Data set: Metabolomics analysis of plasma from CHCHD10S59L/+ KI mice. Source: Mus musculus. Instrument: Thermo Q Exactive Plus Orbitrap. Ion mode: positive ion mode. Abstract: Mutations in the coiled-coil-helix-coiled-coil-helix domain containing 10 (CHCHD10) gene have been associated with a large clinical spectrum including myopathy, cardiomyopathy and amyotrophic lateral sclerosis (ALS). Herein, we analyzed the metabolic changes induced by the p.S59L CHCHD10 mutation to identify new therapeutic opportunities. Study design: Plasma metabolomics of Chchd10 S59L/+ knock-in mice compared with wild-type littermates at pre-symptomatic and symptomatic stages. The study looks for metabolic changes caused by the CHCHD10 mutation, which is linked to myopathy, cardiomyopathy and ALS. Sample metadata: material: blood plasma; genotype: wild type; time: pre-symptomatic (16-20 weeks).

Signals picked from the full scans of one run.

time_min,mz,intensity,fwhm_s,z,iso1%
2.07,140.107,2.1e6,3,-,-
2.07,173.137,6.0e5,9,-,-
2.07,227.176,5.6e5,9,-,-
2.08,225.160,8.3e5,23,-,-
2.08,498.290,2.2e6,6,1,32
2.08,119.086,1.5e6,5,-,-
2.08,129.066,1.1e6,6,-,-
2.08,256.176,6.6e5,7,-,-
2.08,240.153,6.2e5,7,-,-
2.09,363.211,1.3e6,9,1,25
2.09,173.118,6.6e5,9,-,-
2.09,533.327,2.9e6,6,1,29
2.09,516.301,1.6e6,6,1,33
2.09,83.061,1.5e6,21,-,-
2.09,469.254,1.1e6,8,-,-
2.10,150.055,3.0e6,8,-,-
2.10,140.107,2.5e6,2,-,-
2.10,462.269,6.7e5,7,1,28
2.10,168.066,2.4e6,9,-,-
2.10,136.015,1.1e6,2,-,-
2.10,198.077,9.8e5,7,-,-
2.10,202.071,6.8e5,4,-,-
2.10,273.182,6.8e5,7,-,-
2.10,373.196,6.5e5,9,-,-
2.11,88.076,1.7e6,17,-,-
2.11,115.051,1.3e6,6,-,-
2.12,346.235,6.9e5,5,-,-
2.12,283.166,5.7e5,17,-,-
2.12,216.124,1.6e6,5,1,11
2.12,395.401,1.0e6,7,1,26
2.12,325.213,6.9e5,11,1,20
2.12,70.066,6.5e5,24,-,-
2.13,163.076,1.0e6,8,-,-
2.13,153.091,6.7e5,6,-,-
2.13,135.081,5.3e5,6,-,-
2.13,271.202,4.6e5,13,-,-
2.13,204.070,1.4e6,5,-,-
2.14,261.182,9.1e5,4,-,-
2.14,142.095,8.6e5,7,-,-
2.14,159.102,4.9e5,7,-,-
